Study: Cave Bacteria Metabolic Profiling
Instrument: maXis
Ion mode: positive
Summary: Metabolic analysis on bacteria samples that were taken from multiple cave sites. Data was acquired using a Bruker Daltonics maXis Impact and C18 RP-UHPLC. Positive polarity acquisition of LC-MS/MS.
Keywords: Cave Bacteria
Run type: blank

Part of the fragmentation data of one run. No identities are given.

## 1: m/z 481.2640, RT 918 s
m/z | intensité
----- | -----
97.1067 | 7
131.1045 | 6
134.1054 | 7
136.1225 | 7
137.1283 | 7
139.0088 | 7
149.1351 | 7
151.1475 | 8
172.0885 | 7
184.8895 | 8
197.0794 | 7
219.0995 | 7
221.0043 | 7
229.0762 | 7
243.0702 | 7
287.1763 | 8
321.1639 | 7
328.1876 | 8
367.3239 | 9
410.4020 | 7
456.2586 | 7
481.2637 | 100

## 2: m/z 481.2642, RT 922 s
m/z | intensité
----- | -----
86.9818 | 9
133.9350 | 8
137.1354 | 7
144.0980 | 7
171.0260 | 6
177.1712 | 7
184.8880 | 10
189.9426 | 6
193.9274 | 6
225.1785 | 7
229.0488 | 6
235.1569 | 7
263.0074 | 6
263.8882 | 7
286.8243 | 7
329.8277 | 6
340.0426 | 7
345.0386 | 7
399.1163 | 8
432.3482 | 6
435.0721 | 7
481.2624 | 100

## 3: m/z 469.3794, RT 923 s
m/z | intensité
----- | -----
45.9316 | 7
97.0673 | 7
104.9751 | 11
105.0021 | 6
133.9302 | 6
135.9265 | 6
154.0965 | 6
179.1124 | 7
184.8891 | 6
232.9064 | 6
234.9098 | 7
258.9032 | 7
267.9755 | 7
287.1745 | 28
288.1908 | 12
302.8163 | 6
334.9590 | 9
337.8977 | 7
372.1697 | 6
396.7842 | 10
425.1859 | 7
469.3797 | 100

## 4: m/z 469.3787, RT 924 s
m/z | intensité
----- | -----
104.9717 | 14
123.9662 | 8
128.1641 | 8
135.0228 | 7
143.9546 | 7
144.9988 | 7
174.9710 | 8
195.0499 | 7
199.0035 | 9
201.0530 | 8
221.0688 | 7
229.0768 | 7
267.0651 | 8
287.1730 | 55
288.1766 | 12
295.8690 | 8
316.9344 | 8
326.8090 | 8
343.1650 | 7
422.4644 | 7
466.5647 | 8
469.3799 | 100

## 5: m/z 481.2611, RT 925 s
m/z | intensité
----- | -----
98.9801 | 8
173.0124 | 7
185.0269 | 8
193.1556 | 11
233.0732 | 7
291.8110 | 7
294.9365 | 7
297.7939 | 7
327.4027 | 9
344.8056 | 7
353.2016 | 7
357.9470 | 8
364.0274 | 7
387.1917 | 8
387.4163 | 8
395.7948 | 7
418.7154 | 9
431.4718 | 8
446.2837 | 7
447.8345 | 7
479.2489 | 10
481.2626 | 100

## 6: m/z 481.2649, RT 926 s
m/z | intensité
----- | -----
95.0858 | 9
107.9992 | 7
109.1010 | 10
137.1353 | 7
175.1535 | 8
179.0465 | 8
179.0890 | 9
197.2270 | 7
201.0278 | 8
203.0026 | 8
222.0542 | 7
232.9459 | 8
264.8741 | 7
282.2807 | 9
298.7107 | 8
324.0052 | 8
341.2605 | 7
413.6858 | 8
460.8293 | 8
463.3975 | 8
479.2389 | 14
481.2632 | 100

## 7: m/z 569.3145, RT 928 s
m/z | intensité
----- | -----
99.0814 | 11
135.1155 | 13
143.8453 | 11
163.1500 | 12
178.9590 | 12
185.0598 | 13
216.9656 | 14
226.0744 | 13
243.0998 | 13
244.0615 | 12
321.9801 | 11
324.9582 | 12
332.1824 | 12
351.1880 | 14
380.0578 | 15
380.9807 | 12
393.1664 | 12
466.6646 | 13
477.7961 | 13
507.7406 | 11
567.3103 | 18
569.3168 | 100

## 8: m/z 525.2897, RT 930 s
m/z | intensité
----- | -----
105.0675 | 7
116.0712 | 7
132.9362 | 8
144.9800 | 7
150.9301 | 7
228.9468 | 7
238.8815 | 7
243.1618 | 7
278.8097 | 8
296.9411 | 8
302.2016 | 8
357.7899 | 7
359.9438 | 7
391.1237 | 10
399.7245 | 9
411.3126 | 7
454.1465 | 8
469.2532 | 8
519.2764 | 7
522.6002 | 21
523.4451 | 10
525.2902 | 100

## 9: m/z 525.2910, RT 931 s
m/z | intensité
----- | -----
107.0840 | 7
125.1001 | 6
157.0147 | 6
158.9610 | 6
172.0544 | 8
172.0959 | 8
178.1222 | 7
180.9347 | 7
226.8011 | 7
246.9453 | 6
260.9579 | 7
275.1396 | 7
296.2938 | 6
319.9997 | 7
431.1380 | 6
450.7466 | 6
477.3047 | 11
495.7540 | 6
522.5939 | 16
523.2631 | 6
523.6083 | 8
525.2891 | 100

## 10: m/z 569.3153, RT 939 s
m/z | intensité
----- | -----
169.9515 | 12
172.0972 | 20
174.0339 | 11
184.9029 | 14
201.0477 | 13
251.7920 | 13
257.1030 | 14
282.8825 | 11
286.9423 | 12
321.9226 | 12
326.8419 | 21
328.9057 | 12
408.2984 | 12
415.8196 | 12
420.7510 | 11
425.8672 | 17
446.8180 | 12
457.7413 | 13
492.7757 | 12
509.3541 | 13
566.3694 | 11
569.3147 | 100

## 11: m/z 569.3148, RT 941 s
m/z | intensité
----- | -----
131.9318 | 19
149.1305 | 15
225.9814 | 16
245.1429 | 16
274.9910 | 16
276.2880 | 15
283.3002 | 16
291.1867 | 15
345.4188 | 17
383.8799 | 15
403.8719 | 17
405.9876 | 16
421.2521 | 15
438.9488 | 15
447.8474 | 19
449.8309 | 15
450.4677 | 18
467.8969 | 15
491.4433 | 15
555.6951 | 18
567.3044 | 18
569.3148 | 100

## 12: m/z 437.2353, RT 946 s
m/z | intensité
----- | -----
105.0348 | 8
169.0327 | 7
185.0190 | 13
201.8601 | 8
215.9037 | 8
220.9390 | 7
224.1177 | 11
225.0710 | 7
236.9203 | 8
276.8699 | 11
288.8815 | 8
293.9204 | 9
301.8971 | 10
309.1657 | 10
315.9552 | 8
316.9135 | 9
354.7690 | 9
365.9190 | 13
378.2072 | 8
420.3185 | 13
434.8274 | 8
437.2360 | 100

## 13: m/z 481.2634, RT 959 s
m/z | intensité
----- | -----
113.9692 | 8
116.0520 | 8
174.8978 | 9
182.9646 | 10
201.0056 | 10
205.0160 | 9
250.9381 | 11
270.9749 | 9
295.1899 | 9
312.7907 | 10
315.0765 | 9
325.3560 | 9
339.7755 | 9
341.2365 | 13
344.9098 | 9
350.8231 | 9
352.7543 | 9
383.3239 | 10
388.4038 | 10
441.8195 | 10
449.9245 | 9
481.2646 | 100

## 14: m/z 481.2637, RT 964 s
m/z | intensité
----- | -----
138.0913 | 12
144.8744 | 14
154.9589 | 12
174.9763 | 17
185.1189 | 13
193.0258 | 13
216.9798 | 12
219.9030 | 13
264.8737 | 15
283.1596 | 14
292.8443 | 13
302.7575 | 15
309.7985 | 13
321.0670 | 12
323.7797 | 17
339.7674 | 12
345.7476 | 12
348.8779 | 15
359.2382 | 15
403.8635 | 12
409.3548 | 12
481.2632 | 100

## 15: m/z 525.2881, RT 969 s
m/z | intensité
----- | -----
104.0487 | 13
150.9782 | 12
152.9753 | 11
154.0047 | 13
172.0969 | 12
192.0158 | 13
272.9141 | 19
279.8670 | 13
292.8604 | 14
361.8528 | 25
382.9406 | 11
400.9673 | 12
408.2644 | 16
421.9119 | 13
425.9063 | 12
443.0130 | 15
468.1319 | 12
472.3778 | 16
484.1737 | 12
487.2731 | 12
501.3443 | 13
525.2892 | 100

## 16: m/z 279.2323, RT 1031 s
m/z | intensité
----- | -----
67.0281 | 9
112.9187 | 9
121.0281 | 17
145.0968 | 9
148.9435 | 8
149.0227 | 100
150.0269 | 25
150.9247 | 9
151.0264 | 12
152.9560 | 17
156.9048 | 9
159.1136 | 11
161.0628 | 9
167.9126 | 9
169.9951 | 9
174.9498 | 9
191.0011 | 9
195.9168 | 9
199.9467 | 9
238.9668 | 9
256.8952 | 11
258.8967 | 9

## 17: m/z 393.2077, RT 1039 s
m/z | intensité
----- | -----
74.9245 | 9
149.0222 | 15
170.9943 | 8
188.0101 | 9
192.0656 | 8
203.1665 | 8
210.1357 | 11
224.9899 | 7
247.1477 | 8
256.8695 | 8
257.0639 | 8
285.1774 | 10
296.1287 | 7
296.8817 | 8
302.8400 | 7
324.0903 | 9
327.1601 | 10
327.8622 | 9
329.1787 | 14
340.2469 | 8
347.1825 | 9
393.2078 | 100

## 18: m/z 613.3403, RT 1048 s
m/z | intensité
----- | -----
133.0870 | 7
166.0630 | 10
177.1123 | 8
188.0101 | 7
231.0198 | 9
285.8380 | 8
313.2044 | 9
326.9486 | 8
328.0458 | 7
333.2434 | 8
349.2151 | 10
357.0106 | 7
369.8947 | 9
379.8277 | 8
380.0950 | 7
406.9019 | 7
425.2220 | 7
434.8635 | 9
489.3029 | 7
605.4216 | 9
611.2391 | 7
613.3389 | 100

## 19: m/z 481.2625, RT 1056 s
m/z | intensité
----- | -----
130.0886 | 11
141.1209 | 9
195.1218 | 9
196.0559 | 10
207.0979 | 10
221.0596 | 11
264.0748 | 13
264.9671 | 10
311.1780 | 11
329.0403 | 12
341.2451 | 10
383.1629 | 12
385.1967 | 11
397.7820 | 9
398.2777 | 13
412.1984 | 10
425.2385 | 12
427.2987 | 10
437.8783 | 10
452.7353 | 9
459.1444 | 12
481.2628 | 100

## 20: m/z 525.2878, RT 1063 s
m/z | intensité
----- | -----
116.0686 | 11
130.0860 | 11
136.0710 | 18
157.1039 | 12
170.0418 | 16
184.0114 | 14
241.0792 | 12
256.9906 | 11
266.9348 | 13
325.9359 | 11
332.2318 | 10
365.8762 | 11
368.8823 | 14
372.8904 | 10
398.2419 | 12
433.0995 | 12
460.1522 | 11
461.1697 | 15
470.4406 | 11
482.2626 | 11
490.2093 | 11
525.2922 | 100

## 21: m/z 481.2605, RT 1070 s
m/z | intensité
----- | -----
98.9742 | 10
125.0952 | 13
158.0847 | 10
172.0989 | 24
191.0670 | 12
192.9262 | 11
194.8637 | 11
211.1485 | 11
212.0969 | 10
212.8996 | 10
217.0791 | 10
268.1184 | 12
281.1026 | 10
295.1992 | 12
301.1855 | 10
320.2372 | 12
380.2310 | 12
389.2649 | 10
391.0002 | 10
407.0330 | 12
456.0320 | 10
481.2622 | 100

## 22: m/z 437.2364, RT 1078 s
m/z | intensité
----- | -----
128.0381 | 13
130.9629 | 13
141.9627 | 15
141.9817 | 18
155.9996 | 14
158.0846 | 12
160.9895 | 14
169.9769 | 15
170.9579 | 13
178.8413 | 14
212.0870 | 15
226.0646 | 14
263.8519 | 20
265.9613 | 12
265.9970 | 14
280.9591 | 13
301.1301 | 13
310.1758 | 13
318.7731 | 14
346.8196 | 15
350.2411 | 14
437.2363 | 100

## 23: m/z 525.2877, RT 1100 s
m/z | intensité
----- | -----
135.1147 | 7
158.0899 | 8
172.0998 | 7
173.0954 | 8
178.9021 | 7
181.8816 | 9
183.9813 | 7
235.0552 | 7
250.0620 | 8
276.9414 | 8
334.8777 | 7
346.2453 | 7
363.0596 | 7
371.1719 | 7
421.0260 | 7
469.3859 | 9
479.3847 | 7
499.7339 | 7
522.5954 | 10
523.2124 | 12
523.2687 | 7
525.2856 | 100

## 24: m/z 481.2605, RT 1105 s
m/z | intensité
----- | -----
97.1028 | 7
107.0897 | 7
125.0927 | 8
163.9919 | 7
170.8927 | 7
172.0953 | 11
212.0836 | 8
223.0557 | 7
224.9001 | 6
254.0984 | 8
255.1009 | 6
261.1174 | 7
275.2043 | 6
283.0115 | 8
287.0756 | 7
310.1719 | 7
421.2995 | 8
435.2941 | 6
445.4481 | 8
461.4231 | 9
465.4004 | 6
481.2616 | 100

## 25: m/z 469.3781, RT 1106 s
m/z | intensité
----- | -----
120.9852 | 9
121.0990 | 9
157.0092 | 9
172.0970 | 26
196.9474 | 8
203.1268 | 9
209.0651 | 9
212.0939 | 9
213.0387 | 9
228.1284 | 10
233.0212 | 10
242.8478 | 9
258.1071 | 9
284.1131 | 8
285.1345 | 9
287.1755 | 70
300.7438 | 9
302.1899 | 11
329.1916 | 8
385.1770 | 8
439.8436 | 9
469.3771 | 100

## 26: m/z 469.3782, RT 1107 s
m/z | intensité
----- | -----
84.9853 | 10
111.1156 | 9
158.0821 | 11
160.0149 | 9
165.1677 | 9
172.0965 | 34
173.1010 | 14
217.0145 | 8
241.0822 | 9
249.1112 | 9
250.8741 | 8
259.2356 | 10
275.1948 | 12
283.0888 | 9
287.1749 | 56
288.1852 | 11
301.1864 | 10
390.0375 | 8
404.1983 | 9
450.4330 | 9
467.4058 | 8
469.3779 | 100

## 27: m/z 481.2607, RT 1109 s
m/z | intensité
----- | -----
111.0254 | 7
138.0932 | 8
147.1244 | 7
154.8519 | 12
165.1623 | 8
172.0907 | 8
186.1076 | 8
190.9677 | 8
205.1230 | 7
208.8636 | 8
243.0777 | 8
254.0922 | 7
268.1178 | 8
301.2365 | 8
316.0775 | 8
325.9999 | 7
349.9950 | 8
373.2736 | 7
393.4322 | 7
403.4347 | 7
448.4558 | 7
481.2643 | 100

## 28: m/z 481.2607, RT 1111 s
m/z | intensité
----- | -----
95.0835 | 6
109.1006 | 7
111.0799 | 6
123.1175 | 7
163.0057 | 7
164.9632 | 9
172.0995 | 9
215.0421 | 7
219.0865 | 8
226.0165 | 6
260.9312 | 7
296.1591 | 6
305.2520 | 7
322.0712 | 8
325.3364 | 7
343.2229 | 6
353.1633 | 8
392.6915 | 6
441.2658 | 7
461.4285 | 13
474.7872 | 8
481.2605 | 100

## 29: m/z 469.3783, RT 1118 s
m/z | intensité
----- | -----
104.9703 | 9
121.1033 | 5
130.0975 | 6
132.9952 | 6
155.1441 | 5
186.1096 | 5
190.1008 | 5
209.1541 | 6
231.0952 | 5
235.0220 | 6
238.9173 | 5
240.1756 | 5
259.2131 | 5
280.9223 | 5
285.1426 | 5
287.1757 | 49
288.1773 | 28
300.2578 | 5
301.1403 | 5
301.1644 | 5
303.0128 | 6
469.3785 | 100

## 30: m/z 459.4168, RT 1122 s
m/z | intensité
----- | -----
93.0670 | 10
97.0651 | 9
123.1154 | 9
135.1137 | 9
147.0040 | 10
162.9075 | 9
172.1008 | 12
176.1058 | 11
215.9440 | 10
229.0541 | 10
243.0925 | 9
245.1112 | 9
291.2369 | 9
292.9389 | 11
295.2433 | 10
299.2668 | 9
299.7828 | 10
316.9444 | 9
321.2351 | 16
329.1736 | 10
343.2197 | 24
459.4151 | 100
